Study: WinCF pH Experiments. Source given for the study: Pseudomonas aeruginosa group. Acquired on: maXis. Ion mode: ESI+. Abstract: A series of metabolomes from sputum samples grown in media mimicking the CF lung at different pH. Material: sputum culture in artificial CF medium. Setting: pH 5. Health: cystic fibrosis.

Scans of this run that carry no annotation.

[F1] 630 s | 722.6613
494.5671 : 100%
722.6589 : 88%
184.0725 : 58%
510.5640 : 33%
495.5721 : 33%
260.1649 : 21%
511.5771 : 19%
496.5886 : 17%
257.1678 : 16%
350.1223 : 16%
156.1795 : 14%
623.4841 : 14%
291.2315 : 14%
295.0739 : 14%
133.0886 : 13%
166.0997 : 13%
110.1039 : 13%
258.1569 : 13%
286.3109 : 13%
444.2638 : 12%
720.5356 : 12%
161.1241 : 12%
517.5242 : 12%
215.1470 : 12%
681.5053 : 12%
719.5977 : 12%
157.0925 : 11%
469.5464 : 11%
500.4656 : 11%
371.2261 : 11%
358.9890 : 11%
480.5561 : 11%
132.1135 : 11%
450.3090 : 11%
255.1603 : 11%
505.3378 : 11%

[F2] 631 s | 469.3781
467.5367 : 100%
466.5355 : 76%
287.1745 : 29%
469.3842 : 20%
335.1657 : 16%
273.1290 : 16%
289.2128 : 16%
147.1160 : 14%
191.1328 : 13%
225.0695 : 13%
333.3160 : 12%
387.2073 : 12%
255.1059 : 12%
401.3008 : 12%
467.2341 : 12%
225.8097 : 11%
331.2037 : 11%
150.0234 : 11%
189.0415 : 11%
176.1483 : 11%
242.2958 : 11%
244.0374 : 11%
260.1657 : 11%
263.1692 : 11%
423.8972 : 11%
149.1288 : 11%
299.0544 : 11%
333.2689 : 11%
217.0518 : 10%
186.2345 : 10%
255.0583 : 10%
124.0839 : 10%
381.4051 : 10%
403.1985 : 10%
295.1451 : 9%
375.3656 : 9%

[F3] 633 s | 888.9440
494.5655 : 100%
495.5680 : 46%
510.5669 : 14%
496.5731 : 10%
482.5328 : 6%
538.5930 : 6%
766.5804 : 5%
379.2849 : 5%
362.2802 : 5%
576.4874 : 5%
351.2946 : 5%
511.5684 : 5%
283.0164 : 5%
499.4473 : 5%
422.8790 : 4%
337.1631 : 4%
164.0284 : 4%
172.1326 : 4%
277.2145 : 4%
577.5207 : 4%
425.1179 : 4%
352.2489 : 4%
885.5435 : 4%
117.0750 : 4%
238.1549 : 4%
218.9155 : 4%
365.8605 : 4%
536.5980 : 4%
331.1496 : 4%
377.2258 : 4%
297.1018 : 4%
513.7817 : 4%
768.5773 : 4%
337.0974 : 4%
497.6055 : 4%
539.5944 : 4%

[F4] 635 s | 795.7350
260.1649 : 100%
494.5677 : 33%
495.5670 : 32%
510.5620 : 23%
261.1697 : 19%
496.5700 : 14%
511.5647 : 8%
258.1483 : 7%
184.0761 : 7%
286.1805 : 7%
539.6033 : 6%
263.2149 : 5%
679.6700 : 5%
508.4932 : 4%
536.5739 : 4%
358.9101 : 4%
739.4516 : 4%
494.4807 : 4%
198.1154 : 4%
342.3076 : 4%
175.0924 : 4%
224.1584 : 4%
431.2471 : 4%
262.1680 : 4%
373.1667 : 4%
792.5432 : 4%
227.9569 : 4%
274.1771 : 4%
373.1130 : 4%
497.5885 : 4%
127.1485 : 3%
241.0414 : 3%
287.1800 : 3%
469.4389 : 3%
487.3811 : 3%
536.4975 : 3%

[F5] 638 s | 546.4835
546.4810 : 100%
543.4636 : 24%
111.0798 : 21%
184.8966 : 17%
123.1185 : 17%
519.3058 : 16%
499.5352 : 14%
121.0677 : 14%
505.0101 : 14%
103.0375 : 13%
288.2025 : 13%
530.4949 : 13%
284.2545 : 13%
305.1358 : 13%
543.3081 : 13%
179.1471 : 12%
431.4478 : 12%
374.3759 : 12%
184.0705 : 12%
417.3333 : 12%
128.1137 : 12%
335.2162 : 12%
211.0752 : 11%
319.1848 : 11%
226.9488 : 11%
199.1513 : 11%
391.3088 : 11%
496.5719 : 11%
503.4301 : 11%
543.4074 : 11%
151.1061 : 10%
528.4642 : 10%
529.4634 : 10%
329.2346 : 10%
371.1790 : 10%
499.3753 : 10%

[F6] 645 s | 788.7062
494.5676 : 100%
510.5620 : 88%
511.5657 : 43%
184.0729 : 43%
164.0056 : 26%
495.5673 : 23%
279.0952 : 15%
258.1453 : 14%
181.0950 : 12%
177.1156 : 12%
156.1148 : 11%
727.3765 : 11%
532.5125 : 11%
495.1804 : 10%
115.0855 : 10%
121.1030 : 10%
249.1536 : 10%
254.2866 : 10%
498.2577 : 10%
501.5197 : 10%
747.4831 : 9%
185.0782 : 9%
260.1578 : 9%
273.2640 : 9%
496.5693 : 9%
511.6890 : 9%
512.6202 : 9%
125.0880 : 9%
284.1613 : 9%
378.2444 : 9%
643.5606 : 9%
251.1247 : 9%
253.2175 : 9%
460.2928 : 9%
524.5884 : 8%
512.5774 : 8%

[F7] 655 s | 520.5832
520.5839 : 100%
284.2954 : 46%
282.3139 : 35%
268.3010 : 32%
264.2652 : 30%
518.5573 : 30%
124.0920 : 29%
518.4334 : 23%
175.0478 : 20%
475.2410 : 20%
137.1320 : 19%
296.3399 : 18%
256.3081 : 18%
111.0572 : 18%
506.5588 : 18%
238.2720 : 17%
417.7006 : 17%
127.0657 : 17%
229.1561 : 17%
191.0426 : 16%
241.9156 : 16%
502.4871 : 16%
479.4275 : 15%
270.2760 : 15%
453.3263 : 15%
132.1046 : 15%
179.1106 : 15%
272.3018 : 15%
450.4720 : 15%
258.2881 : 14%
325.2303 : 14%
396.4191 : 14%
118.1250 : 14%
251.1252 : 14%
298.3131 : 14%
205.0779 : 13%

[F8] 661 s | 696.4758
560.4993 : 100%
561.5052 : 56%
562.5081 : 21%
628.5753 : 12%
510.5548 : 12%
512.5765 : 10%
287.1339 : 10%
511.5695 : 9%
162.1015 : 9%
560.5704 : 8%
558.4902 : 8%
693.5916 : 8%
261.1831 : 8%
319.0074 : 8%
374.0723 : 8%
494.5686 : 8%
339.3011 : 8%
484.3958 : 8%
495.5721 : 8%
163.0165 : 7%
276.1557 : 7%
510.5981 : 7%
308.2221 : 7%
332.3402 : 7%
562.4564 : 7%
162.0611 : 7%
534.1457 : 7%
161.1161 : 7%
283.3069 : 7%
413.2502 : 7%
421.2571 : 7%
504.3672 : 7%
557.3438 : 7%
184.0975 : 7%
287.0531 : 7%
557.9117 : 7%

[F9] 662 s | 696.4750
560.5001 : 100%
561.5062 : 37%
560.5715 : 10%
158.9637 : 8%
157.0796 : 8%
494.5595 : 7%
562.4235 : 7%
276.1594 : 7%
510.5489 : 7%
163.0020 : 6%
424.4454 : 6%
511.5719 : 6%
562.5053 : 6%
602.5621 : 6%
236.1740 : 6%
494.5942 : 6%
694.6116 : 6%
518.1019 : 6%
496.6563 : 6%
125.0366 : 5%
294.9434 : 5%
498.7849 : 5%
232.2498 : 5%
561.5838 : 5%
538.2838 : 5%
123.0354 : 5%
284.2681 : 5%
445.2310 : 5%
162.0464 : 5%
582.4781 : 5%
161.0234 : 5%
274.1777 : 5%
559.3306 : 5%
185.9713 : 5%
264.2697 : 5%
511.4857 : 5%

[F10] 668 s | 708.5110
663.4557 : 100%
607.3940 : 79%
551.3278 : 38%
664.4532 : 35%
552.3334 : 29%
639.4980 : 28%
608.3967 : 27%
495.2656 : 22%
609.3916 : 20%
640.5118 : 16%
251.1942 : 14%
608.5408 : 13%
333.3311 : 12%
293.1762 : 11%
705.7164 : 11%
291.2179 : 11%
118.0989 : 10%
121.9094 : 10%
327.1973 : 10%
665.4589 : 10%
178.1197 : 10%
214.1103 : 10%
496.2545 : 10%
533.0726 : 10%
705.4554 : 10%
359.2828 : 9%
639.6589 : 9%
706.6328 : 9%
185.1568 : 9%
195.1219 : 9%
313.2686 : 9%
497.2823 : 9%
609.4581 : 9%
708.5105 : 9%
670.2400 : 9%
336.2552 : 9%

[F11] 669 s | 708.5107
663.4503 : 100%
607.3939 : 78%
639.4955 : 67%
608.3938 : 64%
640.5025 : 58%
551.3210 : 42%
664.4517 : 39%
495.2614 : 24%
665.4580 : 22%
552.3276 : 18%
310.3099 : 14%
184.0747 : 14%
706.6267 : 14%
287.0640 : 13%
255.0651 : 13%
309.1519 : 13%
663.5551 : 12%
169.1157 : 12%
461.4691 : 12%
565.5452 : 12%
197.1178 : 11%
264.2769 : 11%
553.3286 : 11%
79.9916 : 11%
354.2181 : 11%
641.5154 : 11%
286.2495 : 11%
665.5244 : 11%
669.2385 : 11%
328.3238 : 11%
495.5641 : 11%
260.9494 : 10%
495.3207 : 10%
706.7729 : 10%
100.0355 : 10%
282.0244 : 10%

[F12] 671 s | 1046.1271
510.5601 : 100%
511.5640 : 35%
512.5660 : 18%
520.5115 : 10%
511.6179 : 4%
508.5800 : 4%
260.1707 : 4%
495.5540 : 3%
494.5688 : 3%
509.5823 : 3%

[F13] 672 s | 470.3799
470.3788 : 100%
467.5336 : 13%
337.3199 : 12%
279.0110 : 11%
100.1148 : 10%
171.0051 : 10%
123.1215 : 10%
193.0005 : 10%
158.9702 : 10%
178.0953 : 10%
435.3880 : 9%
124.0850 : 9%
158.1528 : 9%
219.0213 : 9%
121.0613 : 9%
260.1693 : 9%
135.0054 : 8%
289.0945 : 8%
427.2720 : 8%
172.1481 : 8%
320.2657 : 8%
441.4521 : 8%
147.1184 : 8%
109.1049 : 7%
468.2027 : 7%
451.4732 : 7%
452.3267 : 7%
275.1069 : 7%
296.0507 : 7%
467.2355 : 6%
357.1942 : 6%
468.3059 : 6%
204.9863 : 6%
423.3203 : 5%
259.2115 : 5%
450.4647 : 5%

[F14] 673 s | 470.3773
470.3785 : 100%
217.0784 : 16%
376.4334 : 14%
281.3070 : 13%
467.5431 : 13%
213.1088 : 12%
207.0292 : 11%
245.0914 : 11%
468.3537 : 10%
159.0943 : 10%
422.4786 : 9%
139.0471 : 9%
403.3186 : 9%
214.0142 : 9%
293.1714 : 9%
287.1244 : 9%
386.2304 : 8%
424.1677 : 8%
287.1648 : 8%
293.1238 : 8%
442.3926 : 8%
271.1192 : 8%
428.2796 : 8%
450.4647 : 8%
430.3183 : 7%
468.5128 : 7%
149.1289 : 7%
178.0849 : 7%
428.3578 : 7%
449.4781 : 6%
208.9815 : 6%
468.3150 : 6%
284.3389 : 6%
427.3422 : 6%
428.7281 : 6%
357.2734 : 5%

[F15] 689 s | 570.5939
570.5998 : 100%
568.5812 : 33%
508.5436 : 31%
270.2828 : 28%
256.2677 : 22%
124.0896 : 19%
255.2917 : 18%
254.2858 : 18%
506.5269 : 18%
271.2812 : 16%
265.2750 : 16%
432.3454 : 14%
177.0202 : 13%
483.5310 : 13%
324.2877 : 12%
184.9890 : 12%
533.5314 : 12%
509.5735 : 12%
162.9966 : 12%
532.5402 : 11%
568.3057 : 11%
464.5341 : 11%
261.1755 : 11%
295.1523 : 11%
226.9448 : 10%
274.1783 : 10%
293.2975 : 10%
268.3151 : 10%
162.0514 : 10%
423.1573 : 10%
491.5320 : 10%
508.5842 : 10%
161.1367 : 10%
510.5493 : 10%
439.4669 : 10%
453.4906 : 10%

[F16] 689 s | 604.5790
604.5801 : 100%
602.5627 : 22%
270.2592 : 16%
325.2155 : 16%
288.1763 : 15%
227.1890 : 14%
97.1049 : 14%
165.1659 : 13%
267.2677 : 13%
269.2388 : 13%
602.6706 : 13%
347.1752 : 13%
218.9274 : 13%
601.5320 : 13%
319.0578 : 12%
543.5226 : 11%
208.1117 : 11%
264.2670 : 11%
347.3530 : 11%
467.2618 : 11%
517.3386 : 11%
337.3714 : 10%
133.0886 : 10%
263.2340 : 10%
279.1907 : 10%
343.0616 : 10%
392.1833 : 10%
269.2961 : 10%
385.2233 : 10%
601.6047 : 10%
124.0852 : 9%
448.3453 : 9%
469.4040 : 9%
522.5918 : 9%
501.0303 : 9%
401.2256 : 9%

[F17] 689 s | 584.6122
584.6169 : 100%
582.6005 : 29%
244.0315 : 17%
524.5707 : 15%
317.2071 : 15%
243.0946 : 14%
264.2712 : 14%
461.3596 : 14%
117.0578 : 13%
226.9508 : 13%
213.0151 : 13%
155.9609 : 13%
187.0304 : 13%
248.1318 : 13%
539.4384 : 12%
577.2858 : 12%
544.5565 : 11%
219.0657 : 11%
392.2541 : 11%
499.4876 : 11%
522.5419 : 11%
252.2663 : 11%
263.1985 : 11%
565.4692 : 11%
487.3675 : 11%
189.1267 : 11%
475.4223 : 11%
524.6569 : 11%
270.2755 : 10%
264.0893 : 10%
258.1504 : 10%
375.2890 : 10%
254.2814 : 10%
467.4724 : 10%
515.4911 : 10%
283.2758 : 9%

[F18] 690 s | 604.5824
604.5734 : 100%
602.5668 : 25%
172.1093 : 18%
283.2677 : 18%
305.2049 : 17%
238.9873 : 16%
313.0331 : 15%
255.2366 : 15%
602.6202 : 15%
333.2441 : 15%
268.1168 : 15%
266.9983 : 14%
282.3117 : 14%
280.2614 : 14%
350.2526 : 14%
206.9036 : 13%
210.1183 : 13%
321.2561 : 13%
111.1181 : 13%
193.0810 : 13%
326.3459 : 13%
145.0981 : 13%
149.0611 : 13%
269.0321 : 13%
345.2448 : 13%
340.3758 : 12%
216.9322 : 12%
377.2017 : 12%
265.2505 : 12%
167.1107 : 12%
563.5157 : 12%
269.2502 : 11%
271.0933 : 11%
349.2341 : 11%
422.2422 : 11%
178.0904 : 11%

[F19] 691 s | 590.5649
590.5647 : 100%
155.1821 : 16%
216.9258 : 16%
169.0378 : 15%
579.9240 : 14%
228.0733 : 13%
319.2631 : 13%
370.1422 : 13%
321.1982 : 12%
587.6099 : 12%
124.0893 : 11%
351.2083 : 11%
532.2639 : 11%
291.2240 : 11%
149.0971 : 10%
117.0877 : 10%
587.4772 : 10%
588.4613 : 10%
205.0430 : 10%
282.2808 : 10%
279.2898 : 10%
506.5661 : 10%
574.5251 : 10%
158.1352 : 9%
588.5901 : 9%
193.0058 : 9%
308.2850 : 9%
318.3120 : 9%
574.5825 : 9%
517.2968 : 9%
304.3122 : 8%
365.2785 : 8%
417.3944 : 8%
209.0759 : 8%
167.9232 : 8%
385.1406 : 8%

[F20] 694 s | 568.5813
568.5826 : 100%
264.2679 : 43%
565.5245 : 36%
566.5176 : 22%
256.2587 : 17%
265.2764 : 16%
327.2263 : 15%
417.1482 : 14%
166.9951 : 13%
293.2126 : 13%
282.2809 : 13%
409.2608 : 13%
464.5230 : 12%
457.4617 : 12%
566.6363 : 12%
162.0490 : 11%
276.2164 : 11%
508.5308 : 11%
228.9212 : 11%
493.5088 : 11%
135.1120 : 10%
254.2753 : 10%
291.2299 : 10%
326.3962 : 10%
408.4610 : 10%
535.5587 : 10%
95.0844 : 10%
284.2993 : 10%
508.5746 : 10%
509.5934 : 10%
242.2479 : 9%
308.2580 : 9%
230.1288 : 9%
272.1482 : 9%
297.3319 : 9%
523.5743 : 9%

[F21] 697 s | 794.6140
522.5927 : 100%
794.6105 : 49%
523.6005 : 25%
510.5634 : 24%
522.6825 : 22%
538.5867 : 19%
174.1518 : 14%
193.0117 : 14%
163.0244 : 13%
524.5981 : 13%
260.1560 : 13%
98.8579 : 13%
520.4445 : 13%
791.1381 : 12%
167.0694 : 12%
176.0403 : 12%
255.1601 : 12%
157.1347 : 12%
283.2673 : 12%
288.1998 : 12%
512.6021 : 12%
205.0462 : 11%
206.8948 : 11%
290.1705 : 11%
278.0360 : 11%
274.1814 : 10%
275.1832 : 10%
487.3278 : 10%
653.5734 : 10%
107.9660 : 10%
791.6159 : 10%
672.6409 : 10%
195.0023 : 9%
411.4387 : 9%
509.5823 : 9%
522.5462 : 9%

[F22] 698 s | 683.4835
615.4917 : 100%
616.5022 : 36%
355.0695 : 18%
299.0614 : 16%
681.6052 : 16%
356.0692 : 14%
617.4979 : 13%
429.0838 : 13%
359.0257 : 11%
309.3614 : 10%
508.6583 : 10%
398.3440 : 9%
431.0896 : 9%
282.2712 : 9%
680.5970 : 9%
372.3718 : 8%
616.6409 : 8%
601.6168 : 8%
240.1346 : 8%
283.2640 : 8%
471.1625 : 8%
249.7720 : 8%
316.2943 : 8%
319.2249 : 8%
400.2267 : 8%
503.3776 : 8%
644.6198 : 8%
292.2260 : 8%
581.0791 : 8%
155.1774 : 7%
375.3004 : 7%
312.2946 : 7%
297.2766 : 7%
301.0378 : 7%
311.2997 : 7%
402.0540 : 7%

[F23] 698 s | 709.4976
641.5090 : 100%
522.6019 : 48%
642.5171 : 37%
643.5095 : 17%
522.5507 : 15%
289.2265 : 14%
155.0981 : 13%
325.2332 : 13%
478.3651 : 13%
590.4698 : 12%
706.5081 : 12%
565.5872 : 12%
336.9916 : 12%
579.5276 : 11%
153.1609 : 11%
361.3007 : 11%
668.2288 : 11%
249.1755 : 11%
177.1182 : 11%
255.2299 : 11%
707.1580 : 11%
137.1061 : 10%
247.1214 : 10%
424.4870 : 10%
165.0049 : 10%
510.4127 : 10%
518.5371 : 10%
121.0658 : 10%
250.1428 : 9%
666.5804 : 9%
369.3668 : 9%
510.5614 : 9%
221.1417 : 9%
325.2035 : 9%
508.5898 : 9%
552.5825 : 9%

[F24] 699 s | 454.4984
454.5019 : 100%
254.2847 : 71%
436.4919 : 35%
202.2158 : 34%
230.2488 : 27%
226.2535 : 26%
227.2581 : 21%
255.2844 : 18%
258.2796 : 18%
191.0343 : 15%
281.2841 : 14%
282.3219 : 14%
380.2889 : 14%
437.4903 : 14%
179.0600 : 13%
242.2868 : 13%
124.0875 : 13%
211.1974 : 13%
451.4913 : 13%
137.1297 : 13%
98.1046 : 12%
419.3800 : 12%
452.4843 : 12%
353.0559 : 11%
367.1665 : 11%
101.0620 : 11%
261.1038 : 11%
315.1717 : 11%
319.2323 : 11%
236.2512 : 10%
385.1809 : 10%
268.2983 : 10%
178.9962 : 10%
343.1394 : 10%
105.0044 : 10%
262.1519 : 10%

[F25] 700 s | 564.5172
564.5200 : 100%
264.2696 : 42%
506.5698 : 18%
282.3136 : 18%
562.5293 : 10%
321.2491 : 10%
284.2858 : 9%
562.5659 : 9%
126.0794 : 9%
283.3515 : 9%
283.3047 : 9%
292.3003 : 9%
548.5445 : 8%
124.0920 : 8%
526.4713 : 8%
507.3511 : 8%
522.5497 : 8%
153.0702 : 8%
265.2704 : 8%
562.4924 : 8%
342.2084 : 7%
523.5973 : 7%
241.1001 : 7%
315.1893 : 7%
419.1480 : 7%
508.5858 : 7%
312.3259 : 7%
517.2127 : 7%
561.4171 : 7%
163.1466 : 7%
295.1356 : 7%
522.6699 : 6%
322.2083 : 6%
282.2803 : 6%
470.4087 : 6%
268.3058 : 6%

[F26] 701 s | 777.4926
522.6002 : 100%
641.5164 : 98%
642.5209 : 61%
260.1650 : 56%
523.6037 : 55%
510.5670 : 40%
643.5131 : 35%
158.9640 : 25%
524.6066 : 20%
217.0823 : 19%
384.2736 : 19%
523.7262 : 18%
576.5579 : 18%
328.3322 : 17%
282.2960 : 16%
226.9549 : 16%
371.2621 : 16%
592.5709 : 16%
110.0668 : 15%
253.9847 : 15%
299.0594 : 14%
255.1931 : 14%
508.6608 : 14%
757.5911 : 14%
146.9770 : 13%
189.1959 : 13%
494.5532 : 13%
98.9197 : 13%
386.2830 : 13%
575.5703 : 13%
775.5536 : 13%
161.1121 : 12%
175.1430 : 12%
268.2935 : 12%
574.5141 : 12%
385.2757 : 12%

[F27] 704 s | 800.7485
522.5979 : 100%
523.6012 : 47%
260.1630 : 16%
276.1562 : 13%
524.6009 : 11%
206.8939 : 8%
277.1616 : 8%
408.3198 : 7%
133.0839 : 7%
662.5117 : 7%
250.1836 : 7%
510.5699 : 7%
138.0597 : 7%
179.0756 : 7%
458.2904 : 7%
191.0339 : 7%
129.1419 : 6%
496.2363 : 6%
672.6216 : 6%
162.9939 : 6%
261.1096 : 6%
361.2254 : 6%
673.6281 : 6%
174.1465 : 6%
185.1376 : 6%
149.0220 : 6%
565.3507 : 6%
796.6126 : 6%
224.0301 : 6%
257.8788 : 6%
289.2096 : 6%
632.5594 : 6%
262.1739 : 5%
293.1407 : 5%
209.0906 : 5%
138.1067 : 5%

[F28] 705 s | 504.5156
504.5141 : 100%
256.2598 : 27%
451.2538 : 24%
502.5171 : 23%
446.4866 : 22%
247.1995 : 22%
327.2257 : 21%
221.1975 : 21%
457.3759 : 21%
178.1299 : 20%
502.4637 : 20%
276.1466 : 19%
312.2173 : 19%
270.3179 : 18%
488.4956 : 18%
311.1294 : 18%
147.1185 : 17%
386.2615 : 17%
133.0862 : 17%
277.1748 : 17%
374.9923 : 17%
456.3860 : 17%
501.5195 : 17%
311.0593 : 16%
284.2986 : 15%
216.9143 : 15%
200.9707 : 15%
459.3633 : 15%
425.1014 : 14%
469.3650 : 14%
282.3213 : 14%
289.1386 : 14%
487.4813 : 14%
197.9753 : 13%
198.9918 : 12%
303.2317 : 11%

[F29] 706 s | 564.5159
564.5189 : 100%
264.2691 : 38%
236.2496 : 19%
562.5252 : 17%
383.2902 : 14%
292.3006 : 13%
522.2324 : 13%
325.3370 : 12%
254.1766 : 12%
137.1284 : 12%
271.3220 : 12%
135.1210 : 11%
521.5421 : 11%
193.1579 : 11%
208.8865 : 10%
124.0917 : 10%
272.0952 : 10%
283.2913 : 10%
378.2440 : 10%
548.5317 : 10%
210.1150 : 10%
279.1572 : 9%
310.3024 : 9%
561.3921 : 9%
161.1365 : 9%
371.3520 : 9%
243.1350 : 9%
243.9350 : 9%
298.2780 : 9%
313.9969 : 9%
377.2280 : 9%
523.5818 : 9%
266.7737 : 9%
506.5616 : 9%
520.4532 : 9%
287.3090 : 9%

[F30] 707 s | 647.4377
264.2670 : 100%
252.2749 : 31%
282.2816 : 25%
124.0847 : 16%
265.2697 : 14%
368.3879 : 11%
589.4870 : 10%
292.2971 : 10%
645.5414 : 9%
149.0268 : 9%
522.6096 : 8%
144.0700 : 8%
123.1325 : 8%
235.2069 : 8%
286.9591 : 7%
523.6207 : 7%
242.9239 : 7%
173.1563 : 7%
284.1008 : 7%
366.2977 : 7%
510.5604 : 7%
643.4844 : 7%
286.3130 : 7%
338.2880 : 6%
349.2000 : 6%
582.6009 : 6%
644.4579 : 6%
283.2687 : 6%
310.2989 : 6%
643.6155 : 6%
177.1126 : 6%
179.1048 : 6%
311.2976 : 6%
357.3219 : 6%
315.1991 : 6%
628.6308 : 6%
